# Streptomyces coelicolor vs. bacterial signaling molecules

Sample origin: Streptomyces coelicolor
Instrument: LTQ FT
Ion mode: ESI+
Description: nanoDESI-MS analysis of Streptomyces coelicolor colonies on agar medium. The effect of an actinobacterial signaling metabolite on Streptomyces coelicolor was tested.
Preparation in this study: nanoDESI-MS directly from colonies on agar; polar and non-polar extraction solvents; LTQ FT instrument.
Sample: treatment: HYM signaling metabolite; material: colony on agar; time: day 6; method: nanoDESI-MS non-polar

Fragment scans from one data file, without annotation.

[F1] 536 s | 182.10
{peak 83.060 / 2, peak 95.051 / 4, peak 99.091 / 6, peak 109.124 / 18, peak 112.066 / 5, peak 113.083 / 2, peak 118.993 / 36, peak 120.133 / 2, peak 125.118 / 19, peak 126.068 / 3, peak 136.072 / 27, peak 137.030 / 19, peak 138.065 / 4, peak 140.081 / 2, peak 149.125 / 5, peak 153.017 / 20, peak 154.076 / 24, peak 155.031 / 18, peak 163.066 / 9, peak 163.972 / 12, peak 164.993 / 100, peak 168.091 / 2}

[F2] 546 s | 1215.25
{peak 392.407 / 6, peak 394.341 / 100, peak 395.273 / 12, peak 583.213 / 28, peak 820.409 / 7, peak 1078.504 / 8}

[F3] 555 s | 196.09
{peak 70.018 / 3, peak 98.017 / 6, peak 125.031 / 13, peak 126.116 / 1, peak 153.071 / 5, peak 154.053 / 1, peak 167.057 / 100, peak 168.013 / 10, peak 169.120 / 3, peak 177.112 / 1, peak 178.095 / 2, peak 179.035 / 1, peak 180.155 / 2}

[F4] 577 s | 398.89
{peak 163.126 / 61, peak 195.146 / 7, peak 207.111 / 46, peak 208.181 / 5, peak 236.252 / 21, peak 240.117 / 7, peak 241.148 / 7, peak 243.233 / 6, peak 250.112 / 8, peak 256.134 / 10, peak 279.243 / 5, peak 284.099 / 5, peak 298.105 / 6, peak 301.214 / 9, peak 353.384 / 5, peak 362.103 / 5, peak 366.294 / 10, peak 370.345 / 6, peak 380.168 / 100, peak 381.219 / 77, peak 382.276 / 38, peak 383.317 / 29}

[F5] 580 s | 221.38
{peak 117.020 / 38, peak 119.091 / 2, peak 129.134 / 3, peak 133.130 / 27, peak 159.137 / 9, peak 161.123 / 9, peak 173.182 / 2, peak 175.191 / 11, peak 176.031 / 100, peak 177.073 / 43, peak 177.958 / 3, peak 181.103 / 7, peak 190.232 / 4, peak 192.178 / 9, peak 193.177 / 7, peak 194.129 / 9, peak 202.050 / 10, peak 203.161 / 49, peak 204.141 / 26, peak 205.154 / 12, peak 206.232 / 4}

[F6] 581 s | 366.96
{peak 161.175 / 3, peak 175.171 / 4, peak 202.993 / 89, peak 204.035 / 100, peak 205.136 / 10, peak 214.139 / 4, peak 225.074 / 4, peak 226.105 / 3, peak 238.160 / 15, peak 239.167 / 10, peak 246.068 / 4, peak 251.213 / 3, peak 252.088 / 7, peak 253.175 / 8, peak 276.037 / 4, peak 306.082 / 9, peak 322.236 / 3, peak 334.296 / 10, peak 348.208 / 41, peak 349.315 / 18, peak 351.221 / 78, peak 352.347 / 15}

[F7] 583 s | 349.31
{peak 184.956 / 12, peak 186.163 / 80, peak 189.077 / 14, peak 195.135 / 10, peak 197.029 / 14, peak 209.232 / 10, peak 216.195 / 12, peak 227.214 / 20, peak 235.102 / 19, peak 237.047 / 14, peak 268.000 / 13, peak 286.279 / 14, peak 289.320 / 31, peak 303.137 / 12, peak 304.028 / 27, peak 305.245 / 37, peak 316.241 / 100, peak 317.290 / 69, peak 322.356 / 16, peak 329.976 / 15, peak 332.288 / 44, peak 332.910 / 13}

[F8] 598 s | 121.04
{peak 75.051 / 1, peak 92.009 / 5, peak 93.028 / 100, peak 94.017 / 10, peak 102.027 / 25, peak 102.959 / 27, peak 104.057 / 6}

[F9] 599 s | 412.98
{peak 163.094 / 5, peak 214.146 / 9, peak 215.137 / 1, peak 225.164 / 2, peak 232.089 / 2, peak 241.228 / 2, peak 252.164 / 4, peak 257.131 / 3, peak 270.173 / 2, peak 283.269 / 1, peak 301.315 / 5, peak 315.275 / 2, peak 367.224 / 4, peak 379.301 / 7, peak 380.240 / 68, peak 381.321 / 15, peak 384.400 / 4, peak 394.327 / 33, peak 395.290 / 18, peak 396.312 / 12, peak 397.357 / 100, peak 398.278 / 9}

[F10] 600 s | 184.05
{peak 70.098 / 25, peak 84.091 / 3, peak 98.952 / 6, peak 127.053 / 18, peak 137.101 / 11, peak 138.052 / 17, peak 143.078 / 80, peak 154.191 / 11, peak 155.075 / 55, peak 165.110 / 92, peak 166.077 / 100, peak 166.988 / 13}

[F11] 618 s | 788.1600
{peak 405.233 / 11, peak 407.409 / 9, peak 517.498 / 9, peak 523.629 / 22, peak 531.409 / 27, peak 532.459 / 21, peak 545.453 / 77, peak 559.588 / 33, peak 565.458 / 24, peak 589.358 / 26, peak 631.322 / 11, peak 645.347 / 26, peak 647.419 / 53, peak 674.587 / 11, peak 678.772 / 10, peak 743.413 / 26, peak 754.487 / 60, peak 768.499 / 79, peak 769.472 / 100, peak 770.355 / 45, peak 771.585 / 76, peak 778.131 / 13}

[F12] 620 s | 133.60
{peak 87.030 / 100, peak 89.127 / 6, peak 90.955 / 7, peak 105.005 / 23, peak 106.133 / 6, peak 115.134 / 7, peak 116.077 / 13}

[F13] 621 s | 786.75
{peak 386.182 / 4, peak 392.381 / 44, peak 531.410 / 7, peak 545.546 / 10, peak 556.636 / 4, peak 560.359 / 13, peak 564.440 / 66, peak 565.363 / 14, peak 566.324 / 9, peak 567.043 / 6, peak 624.495 / 8, peak 636.000 / 4, peak 666.238 / 9, peak 667.365 / 12, peak 721.228 / 7, peak 722.491 / 8, peak 725.909 / 5, peak 742.218 / 8, peak 753.320 / 11, peak 767.609 / 95, peak 768.498 / 100, peak 769.424 / 28}

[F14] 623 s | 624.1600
{peak 223.118 / 10, peak 241.135 / 3, peak 279.264 / 4, peak 306.272 / 7, peak 323.161 / 44, peak 324.316 / 8, peak 365.342 / 5, peak 405.364 / 8, peak 406.321 / 16, peak 423.185 / 67, peak 424.210 / 15, peak 441.413 / 4, peak 506.419 / 18, peak 507.514 / 3, peak 523.300 / 100, peak 524.399 / 29, peak 525.479 / 5, peak 565.309 / 5, peak 579.468 / 4, peak 605.353 / 8, peak 606.406 / 38, peak 607.433 / 15}

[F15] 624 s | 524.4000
{peak 323.206 / 19, peak 406.254 / 7, peak 423.217 / 100, peak 424.281 / 14, peak 506.360 / 10, peak 507.179 / 2}

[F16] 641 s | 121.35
{peak 93.093 / 100, peak 94.101 / 11, peak 103.087 / 37, peak 104.055 / 8}

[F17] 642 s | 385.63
{peak 171.091 / 4, peak 246.227 / 8, peak 264.047 / 8, peak 287.223 / 50, peak 293.313 / 12, peak 297.091 / 5, peak 337.364 / 4, peak 341.186 / 15, peak 361.000 / 4, peak 366.209 / 73, peak 367.195 / 100, peak 368.277 / 30, peak 369.209 / 34}

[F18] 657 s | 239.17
{peak 84.120 / 14, peak 92.002 / 90, peak 119.101 / 13, peak 145.001 / 14, peak 146.146 / 10, peak 147.121 / 10, peak 171.173 / 38, peak 172.109 / 11, peak 193.136 / 13, peak 194.143 / 12, peak 195.138 / 28, peak 196.103 / 13, peak 197.212 / 8, peak 210.100 / 100, peak 211.043 / 87, peak 212.138 / 17, peak 220.127 / 33, peak 221.096 / 53, peak 222.097 / 62, peak 223.117 / 21, peak 224.110 / 16, peak 225.124 / 24}

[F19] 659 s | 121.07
{peak 93.023 / 100, peak 94.056 / 9, peak 102.088 / 35, peak 103.119 / 39, peak 104.091 / 1}

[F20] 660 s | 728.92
{peak 267.154 / 5, peak 303.230 / 27, peak 319.212 / 100, peak 385.223 / 27, peak 386.148 / 6, peak 401.210 / 59, peak 409.414 / 35, peak 410.414 / 10, peak 411.336 / 75, peak 519.421 / 19, peak 527.517 / 28, peak 528.433 / 4, peak 529.472 / 53, peak 543.568 / 6, peak 567.517 / 6, peak 609.400 / 51, peak 610.386 / 12, peak 611.402 / 53, peak 709.263 / 5, peak 709.925 / 9, peak 710.507 / 12, peak 711.429 / 6}

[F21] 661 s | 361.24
{peak 213.136 / 5, peak 214.045 / 38, peak 217.127 / 53, peak 221.102 / 73, peak 223.138 / 12, peak 245.159 / 100, peak 246.085 / 7, peak 250.196 / 12, peak 263.056 / 5, peak 289.238 / 9, peak 301.107 / 13, peak 303.216 / 65, peak 304.220 / 31, peak 317.323 / 12, peak 318.160 / 26, peak 325.145 / 16, peak 330.235 / 21, peak 331.318 / 6, peak 342.184 / 33, peak 343.150 / 90, peak 344.261 / 38, peak 345.335 / 18}

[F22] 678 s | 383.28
{peak 191.038 / 5, peak 201.163 / 5, peak 203.010 / 88, peak 229.009 / 7, peak 239.223 / 5, peak 246.059 / 34, peak 247.049 / 7, peak 254.193 / 5, peak 267.122 / 11, peak 283.140 / 5, peak 285.186 / 6, peak 337.125 / 6, peak 338.256 / 7, peak 350.237 / 27, peak 351.295 / 15, peak 352.307 / 5, peak 354.349 / 6, peak 364.183 / 100, peak 365.162 / 52, peak 366.137 / 18, peak 367.214 / 47, peak 368.295 / 10}

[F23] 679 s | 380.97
{peak 120.094 / 20, peak 121.156 / 11, peak 134.093 / 20, peak 135.085 / 11, peak 161.026 / 32, peak 162.122 / 11, peak 219.184 / 41, peak 220.162 / 32, peak 226.133 / 13, peak 232.147 / 25, peak 233.186 / 26, peak 238.083 / 100, peak 239.051 / 97, peak 240.185 / 26, peak 252.051 / 48, peak 253.058 / 48, peak 309.263 / 16, peak 337.333 / 17, peak 352.413 / 15, peak 362.264 / 18, peak 363.325 / 22, peak 365.239 / 82}

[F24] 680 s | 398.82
{peak 162.176 / 3, peak 163.096 / 13, peak 207.051 / 4, peak 236.234 / 4, peak 239.204 / 9, peak 240.124 / 19, peak 241.063 / 17, peak 242.198 / 5, peak 252.168 / 3, peak 253.111 / 5, peak 254.208 / 8, peak 255.123 / 10, peak 256.288 / 3, peak 353.314 / 4, peak 365.238 / 11, peak 366.361 / 4, peak 369.315 / 8, peak 379.290 / 6, peak 380.188 / 30, peak 381.204 / 23, peak 382.218 / 100, peak 383.354 / 11}

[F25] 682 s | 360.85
{peak 214.100 / 21, peak 217.070 / 62, peak 221.046 / 42, peak 222.090 / 24, peak 223.075 / 16, peak 234.197 / 31, peak 235.097 / 12, peak 236.148 / 12, peak 248.086 / 11, peak 249.204 / 11, peak 262.186 / 17, peak 263.184 / 13, peak 276.204 / 15, peak 289.168 / 12, peak 290.114 / 23, peak 303.216 / 89, peak 304.259 / 44, peak 317.288 / 17, peak 318.263 / 19, peak 332.336 / 17, peak 342.196 / 24, peak 343.175 / 100}

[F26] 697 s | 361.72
{peak 211.171 / 10, peak 214.198 / 11, peak 217.146 / 67, peak 221.064 / 51, peak 222.178 / 15, peak 223.093 / 9, peak 228.171 / 13, peak 234.135 / 12, peak 245.163 / 20, peak 249.193 / 9, peak 271.240 / 9, peak 293.271 / 11, peak 301.130 / 9, peak 303.109 / 63, peak 304.274 / 31, peak 305.288 / 12, peak 317.213 / 15, peak 318.122 / 10, peak 342.215 / 17, peak 343.146 / 100, peak 344.103 / 38, peak 345.311 / 18}

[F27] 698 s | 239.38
{peak 84.055 / 12, peak 92.009 / 78, peak 92.972 / 8, peak 119.065 / 13, peak 145.061 / 14, peak 146.104 / 10, peak 147.011 / 8, peak 171.070 / 34, peak 193.156 / 8, peak 194.156 / 12, peak 195.205 / 22, peak 196.127 / 11, peak 197.151 / 9, peak 210.047 / 79, peak 211.047 / 100, peak 212.181 / 23, peak 220.195 / 22, peak 221.006 / 50, peak 222.172 / 83, peak 223.084 / 21, peak 224.219 / 12, peak 225.127 / 26}

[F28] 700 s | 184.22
{peak 67.088 / 4, peak 83.033 / 8, peak 85.067 / 7, peak 99.065 / 19, peak 109.113 / 38, peak 110.105 / 4, peak 112.907 / 3, peak 127.104 / 15, peak 137.087 / 15, peak 138.133 / 17, peak 139.148 / 10, peak 142.150 / 5, peak 142.960 / 100, peak 154.122 / 15, peak 155.150 / 43, peak 156.136 / 10, peak 157.114 / 12, peak 160.924 / 13, peak 164.992 / 36, peak 166.055 / 70, peak 167.082 / 41, peak 168.176 / 16}

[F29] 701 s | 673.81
{peak 201.218 / 38, peak 319.215 / 78, peak 320.279 / 11, peak 355.219 / 75, peak 356.331 / 12, peak 401.227 / 48, peak 473.358 / 46, peak 474.441 / 11, peak 525.309 / 11, peak 554.258 / 12, peak 555.344 / 78, peak 556.459 / 27, peak 572.220 / 70, peak 573.284 / 21, peak 610.398 / 14, peak 611.261 / 80, peak 612.407 / 26, peak 629.258 / 39, peak 630.302 / 16, peak 654.198 / 28, peak 655.258 / 100, peak 656.262 / 38}

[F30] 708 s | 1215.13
{peak 394.337 / 100, peak 395.358 / 25, peak 583.271 / 27, peak 806.818 / 5, peak 1024.228 / 11, peak 1042.091 / 7}

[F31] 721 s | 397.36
{peak 161.014 / 3, peak 162.060 / 3, peak 163.080 / 3, peak 176.032 / 3, peak 224.058 / 3, peak 234.207 / 3, peak 238.128 / 6, peak 239.080 / 19, peak 240.076 / 20, peak 241.103 / 9, peak 252.083 / 3, peak 253.068 / 11, peak 254.112 / 14, peak 255.139 / 7, peak 352.251 / 3, peak 364.266 / 10, peak 368.259 / 4, peak 378.273 / 4, peak 379.225 / 12, peak 380.257 / 12, peak 381.254 / 100, peak 382.240 / 9}

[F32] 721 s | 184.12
{peak 67.031 / 17, peak 71.012 / 7, peak 84.113 / 9, peak 85.113 / 8, peak 98.135 / 6, peak 99.119 / 12, peak 109.137 / 38, peak 113.100 / 7, peak 127.080 / 13, peak 137.121 / 25, peak 138.183 / 14, peak 139.146 / 9, peak 142.085 / 6, peak 142.962 / 100, peak 149.051 / 8, peak 154.074 / 31, peak 155.030 / 54, peak 156.085 / 15, peak 160.960 / 6, peak 165.154 / 69, peak 166.001 / 77, peak 167.069 / 27}

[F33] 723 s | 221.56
{peak 175.133 / 41, peak 176.186 / 23, peak 177.196 / 42, peak 178.109 / 16, peak 179.099 / 15, peak 182.133 / 7, peak 193.123 / 38, peak 203.149 / 100, peak 204.097 / 79, peak 205.000 / 3, peak 206.191 / 18}

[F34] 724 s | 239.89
{peak 92.114 / 10, peak 118.044 / 2, peak 146.049 / 2, peak 168.041 / 2, peak 171.135 / 2, peak 171.995 / 3, peak 179.226 / 1, peak 193.043 / 2, peak 195.167 / 17, peak 196.994 / 3, peak 209.229 / 2, peak 210.172 / 18, peak 211.166 / 42, peak 212.122 / 20, peak 221.115 / 33, peak 222.132 / 100, peak 223.146 / 21, peak 224.132 / 11, peak 225.106 / 29, peak 226.138 / 3}

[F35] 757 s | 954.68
{peak 616.276 / 100, peak 617.163 / 39, peak 853.000 / 5, peak 854.091 / 5, peak 885.909 / 6, peak 906.322 / 15}

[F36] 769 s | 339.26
{peak 111.113 / 2, peak 128.116 / 3, peak 142.163 / 2, peak 149.111 / 4, peak 156.188 / 3, peak 163.207 / 3, peak 170.178 / 3, peak 177.150 / 3, peak 184.144 / 5, peak 191.187 / 2, peak 198.243 / 5, peak 212.179 / 6, peak 226.216 / 7, peak 240.253 / 7, peak 254.320 / 6, peak 268.182 / 7, peak 282.207 / 5, peak 303.206 / 52, peak 304.313 / 11, peak 320.269 / 5, peak 321.292 / 100, peak 322.242 / 20}

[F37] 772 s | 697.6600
{peak 299.368 / 2, peak 324.228 / 1, peak 360.273 / 53, peak 385.349 / 2, peak 527.079 / 2, peak 549.584 / 17, peak 550.550 / 17, peak 551.499 / 100, peak 552.518 / 19, peak 617.586 / 1, peak 647.859 / 1, peak 652.191 / 1, peak 664.575 / 2, peak 673.738 / 1, peak 678.425 / 5, peak 679.527 / 12, peak 680.518 / 19, peak 681.762 / 3}

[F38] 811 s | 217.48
{peak 70.098 / 15, peak 123.135 / 4, peak 136.049 / 4, peak 137.085 / 8, peak 147.091 / 2, peak 149.097 / 33, peak 157.094 / 20, peak 161.185 / 8, peak 162.149 / 12, peak 172.141 / 5, peak 175.228 / 10, peak 176.182 / 2, peak 185.071 / 70, peak 186.231 / 4, peak 187.119 / 15, peak 188.186 / 11, peak 189.036 / 100, peak 190.113 / 19, peak 198.161 / 12, peak 199.028 / 97, peak 200.168 / 77, peak 201.184 / 6}

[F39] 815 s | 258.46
{peak 128.954 / 9, peak 140.131 / 14, peak 144.130 / 7, peak 148.091 / 3, peak 175.224 / 6, peak 190.909 / 3, peak 212.272 / 13, peak 214.091 / 3, peak 217.134 / 7, peak 222.035 / 10, peak 223.131 / 14, peak 231.144 / 8, peak 239.196 / 15, peak 240.193 / 74, peak 241.141 / 100, peak 242.187 / 11, peak 244.091 / 3}

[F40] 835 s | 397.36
{peak 160.980 / 6, peak 162.021 / 4, peak 163.104 / 4, peak 233.251 / 3, peak 234.205 / 3, peak 238.109 / 6, peak 239.064 / 19, peak 240.078 / 20, peak 241.110 / 9, peak 253.114 / 11, peak 254.096 / 13, peak 255.101 / 6, peak 338.297 / 3, peak 352.269 / 4, peak 353.364 / 3, peak 364.274 / 14, peak 368.250 / 8, peak 378.295 / 10, peak 379.294 / 16, peak 380.334 / 18, peak 381.234 / 100, peak 382.270 / 10}

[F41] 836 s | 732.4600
{peak 319.232 / 64, peak 320.256 / 20, peak 321.320 / 9, peak 385.087 / 6, peak 395.423 / 11, peak 401.355 / 29, peak 402.244 / 17, peak 403.367 / 15, peak 411.362 / 14, peak 412.301 / 35, peak 413.359 / 39, peak 519.528 / 25, peak 530.396 / 14, peak 531.407 / 45, peak 612.429 / 15, peak 613.445 / 100, peak 687.097 / 5, peak 713.337 / 29, peak 713.852 / 11, peak 714.459 / 8, peak 715.267 / 12, peak 716.187 / 6}

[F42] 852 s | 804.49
{peak 394.416 / 40, peak 395.411 / 11, peak 410.352 / 44, peak 411.392 / 28, peak 545.563 / 12, peak 546.444 / 54, peak 547.546 / 12, peak 559.549 / 19, peak 560.502 / 63, peak 561.592 / 6, peak 568.419 / 19, peak 643.322 / 7, peak 657.451 / 35, peak 658.457 / 9, peak 659.499 / 19, peak 661.547 / 14, peak 704.305 / 31, peak 721.500 / 7, peak 771.700 / 28, peak 785.513 / 100, peak 786.595 / 30, peak 787.500 / 7}

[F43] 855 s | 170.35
{peak 113.055 / 4, peak 124.868 / 1, peak 141.147 / 11, peak 142.136 / 5, peak 143.079 / 2, peak 151.041 / 11, peak 152.094 / 100, peak 153.140 / 13, peak 154.060 / 3, peak 156.082 / 2}

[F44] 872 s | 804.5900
{peak 345.408 / 6, peak 394.268 / 10, peak 410.497 / 23, peak 546.582 / 39, peak 547.606 / 15, peak 549.400 / 6, peak 560.431 / 24, peak 561.544 / 8, peak 568.586 / 16, peak 574.686 / 6, peak 589.452 / 10, peak 607.275 / 8, peak 631.501 / 7, peak 660.318 / 8, peak 661.533 / 14, peak 703.543 / 9, peak 704.488 / 24, peak 759.459 / 9, peak 764.237 / 6, peak 785.412 / 100, peak 786.365 / 41, peak 787.380 / 33}

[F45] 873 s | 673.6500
{peak 201.162 / 36, peak 319.318 / 86, peak 320.352 / 15, peak 330.289 / 11, peak 355.241 / 78, peak 356.224 / 14, peak 401.270 / 56, peak 402.256 / 11, peak 473.352 / 53, peak 552.356 / 13, peak 555.317 / 76, peak 556.369 / 17, peak 572.219 / 76, peak 573.236 / 36, peak 610.332 / 14, peak 611.364 / 93, peak 612.376 / 28, peak 629.261 / 44, peak 630.299 / 24, peak 654.280 / 24, peak 655.244 / 100, peak 656.346 / 51}

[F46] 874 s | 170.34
{peak 85.012 / 2, peak 95.116 / 8, peak 99.043 / 1, peak 113.053 / 4, peak 123.135 / 1, peak 127.130 / 2, peak 141.012 / 38, peak 142.127 / 4, peak 143.046 / 2, peak 151.001 / 71, peak 151.971 / 100, peak 153.093 / 5, peak 154.129 / 5}

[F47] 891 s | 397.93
{peak 120.089 / 2, peak 161.021 / 4, peak 162.079 / 4, peak 163.006 / 2, peak 220.221 / 2, peak 238.118 / 5, peak 239.087 / 20, peak 240.092 / 22, peak 241.138 / 9, peak 252.086 / 3, peak 253.099 / 12, peak 254.081 / 16, peak 255.129 / 6, peak 338.243 / 2, peak 352.261 / 3, peak 364.267 / 10, peak 365.225 / 4, peak 368.255 / 3, peak 379.314 / 12, peak 380.297 / 15, peak 381.272 / 100, peak 382.234 / 18}

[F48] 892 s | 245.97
{peak 129.087 / 5, peak 155.143 / 3, peak 156.128 / 6, peak 157.137 / 3, peak 163.122 / 22, peak 176.184 / 5, peak 181.232 / 15, peak 185.129 / 8, peak 186.046 / 4, peak 190.118 / 29, peak 200.191 / 7, peak 201.137 / 4, peak 202.174 / 42, peak 203.136 / 22, peak 203.913 / 5, peak 216.176 / 5, peak 217.150 / 84, peak 218.175 / 23, peak 219.178 / 13, peak 227.090 / 40, peak 228.165 / 100, peak 229.119 / 27}

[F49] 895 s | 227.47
{peak 96.102 / 4, peak 98.133 / 1, peak 129.116 / 4, peak 130.130 / 1, peak 152.137 / 3, peak 168.962 / 3, peak 181.117 / 1, peak 182.134 / 3, peak 183.114 / 1, peak 184.125 / 1, peak 185.165 / 1, peak 186.083 / 2, peak 194.085 / 1, peak 198.137 / 4, peak 199.182 / 4, peak 208.160 / 3, peak 209.085 / 100, peak 210.053 / 46, peak 211.170 / 16, peak 212.192 / 3, peak 213.237 / 1}

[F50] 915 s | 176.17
{peak 60.086 / 27, peak 114.053 / 3, peak 116.114 / 21, peak 120.136 / 3, peak 130.143 / 38, peak 130.956 / 3, peak 132.137 / 12, peak 133.091 / 1, peak 134.040 / 3, peak 146.103 / 6, peak 147.070 / 24, peak 148.168 / 25, peak 149.186 / 8, peak 157.180 / 100, peak 158.121 / 72, peak 159.029 / 38, peak 160.018 / 19, peak 161.097 / 5}

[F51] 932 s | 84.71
{peak 55.000 / 5, peak 56.116 / 69, peak 57.036 / 100, peak 67.131 / 62}

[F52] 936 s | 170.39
{peak 67.050 / 2, peak 70.104 / 10, peak 84.999 / 4, peak 95.085 / 10, peak 113.045 / 10, peak 123.003 / 4, peak 126.134 / 2, peak 127.091 / 1, peak 139.182 / 1, peak 141.175 / 65, peak 142.088 / 10, peak 151.095 / 64, peak 152.114 / 100, peak 153.025 / 11, peak 154.130 / 10}

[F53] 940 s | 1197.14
{peak 371.091 / 3, peak 392.356 / 100, peak 393.297 / 42, peak 394.264 / 36, peak 616.545 / 3, peak 938.545 / 3, peak 1023.818 / 3, peak 1116.000 / 3, peak 1180.364 / 3, peak 1183.727 / 3}

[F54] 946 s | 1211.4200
{peak 392.353 / 100, peak 393.331 / 42, peak 394.404 / 40, peak 1096.364 / 3, peak 1193.772 / 10}

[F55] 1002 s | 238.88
{peak 84.102 / 8, peak 91.973 / 100, peak 93.091 / 9, peak 119.089 / 13, peak 145.003 / 17, peak 146.024 / 11, peak 147.080 / 13, peak 171.068 / 46, peak 183.152 / 8, peak 193.153 / 14, peak 194.044 / 8, peak 195.071 / 17, peak 196.090 / 11, peak 197.159 / 6, peak 210.081 / 99, peak 211.076 / 90, peak 212.082 / 10, peak 220.053 / 27, peak 221.077 / 39, peak 222.089 / 24, peak 223.102 / 19, peak 224.170 / 11}

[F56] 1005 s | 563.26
{peak 201.073 / 43, peak 202.074 / 25, peak 220.155 / 7, peak 243.245 / 60, peak 244.113 / 42, peak 319.229 / 64, peak 320.381 / 82, peak 321.328 / 11, peak 361.316 / 31, peak 362.219 / 61, peak 401.295 / 11, peak 402.318 / 27, peak 403.402 / 5, peak 418.352 / 7, peak 443.300 / 26, peak 444.237 / 100, peak 445.329 / 13, peak 448.360 / 5, peak 532.326 / 44, peak 544.205 / 20, peak 545.297 / 18, peak 549.417 / 11}

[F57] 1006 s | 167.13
{peak 75.042 / 1, peak 97.083 / 2, peak 98.009 / 25, peak 110.103 / 3, peak 120.037 / 100, peak 121.067 / 15, peak 122.086 / 1, peak 124.096 / 2, peak 125.066 / 3, peak 125.999 / 3, peak 138.115 / 5, peak 139.017 / 6, peak 140.106 / 2, peak 148.106 / 3, peak 149.050 / 10, peak 150.080 / 3}

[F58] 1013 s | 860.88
{peak 392.417 / 37, peak 405.408 / 13, peak 521.402 / 14, peak 542.491 / 19, peak 589.497 / 11, peak 619.479 / 100, peak 620.368 / 19, peak 625.686 / 26, peak 648.091 / 6, peak 739.366 / 21, peak 746.141 / 13, peak 751.364 / 5, peak 760.388 / 41, peak 761.319 / 16, peak 811.125 / 16, peak 815.492 / 38, peak 824.636 / 5, peak 827.818 / 7, peak 830.360 / 23, peak 841.393 / 86, peak 842.306 / 90, peak 843.612 / 41}

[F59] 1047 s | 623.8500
{peak 223.167 / 12, peak 279.257 / 7, peak 306.280 / 6, peak 323.175 / 46, peak 324.210 / 7, peak 404.426 / 6, peak 405.227 / 10, peak 406.218 / 20, peak 407.300 / 3, peak 423.192 / 76, peak 424.188 / 16, peak 441.329 / 7, peak 453.213 / 3, peak 506.302 / 15, peak 523.301 / 100, peak 524.297 / 22, peak 579.383 / 7, peak 580.356 / 4, peak 604.382 / 6, peak 605.312 / 10, peak 606.313 / 39, peak 607.443 / 9}

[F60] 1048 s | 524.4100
{peak 223.102 / 2, peak 306.234 / 2, peak 323.218 / 19, peak 324.182 / 1, peak 406.299 / 12, peak 407.281 / 2, peak 423.231 / 100, peak 424.255 / 14, peak 506.349 / 10}

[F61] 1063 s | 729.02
{peak 267.107 / 6, peak 303.310 / 29, peak 319.209 / 100, peak 320.297 / 5, peak 385.276 / 42, peak 386.391 / 9, peak 401.253 / 53, peak 409.273 / 46, peak 410.322 / 11, peak 411.282 / 55, peak 419.378 / 7, peak 519.410 / 5, peak 527.557 / 31, peak 528.461 / 11, peak 529.511 / 41, peak 543.535 / 10, peak 609.361 / 60, peak 610.501 / 19, peak 611.408 / 42, peak 709.456 / 16, peak 710.435 / 29, peak 711.483 / 15}

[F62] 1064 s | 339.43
{peak 142.171 / 4, peak 149.182 / 3, peak 159.048 / 3, peak 163.195 / 3, peak 170.073 / 3, peak 192.138 / 3, peak 195.110 / 4, peak 198.212 / 3, peak 210.126 / 4, peak 212.222 / 4, peak 240.273 / 5, peak 241.234 / 5, peak 249.207 / 4, peak 254.248 / 4, peak 294.194 / 3, peak 296.292 / 2, peak 303.290 / 40, peak 308.194 / 3, peak 310.179 / 3, peak 320.140 / 18, peak 321.194 / 100, peak 322.298 / 39}

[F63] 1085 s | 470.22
{peak 188.098 / 4, peak 201.197 / 4, peak 262.292 / 5, peak 272.143 / 5, peak 287.298 / 4, peak 288.325 / 11, peak 289.258 / 4, peak 314.136 / 3, peak 315.295 / 70, peak 316.281 / 18, peak 327.368 / 4, peak 328.319 / 9, peak 329.365 / 4, peak 426.443 / 3, peak 427.479 / 16, peak 441.457 / 100, peak 442.422 / 37, peak 443.409 / 10, peak 451.379 / 15, peak 452.386 / 30, peak 453.408 / 10, peak 454.291 / 3}
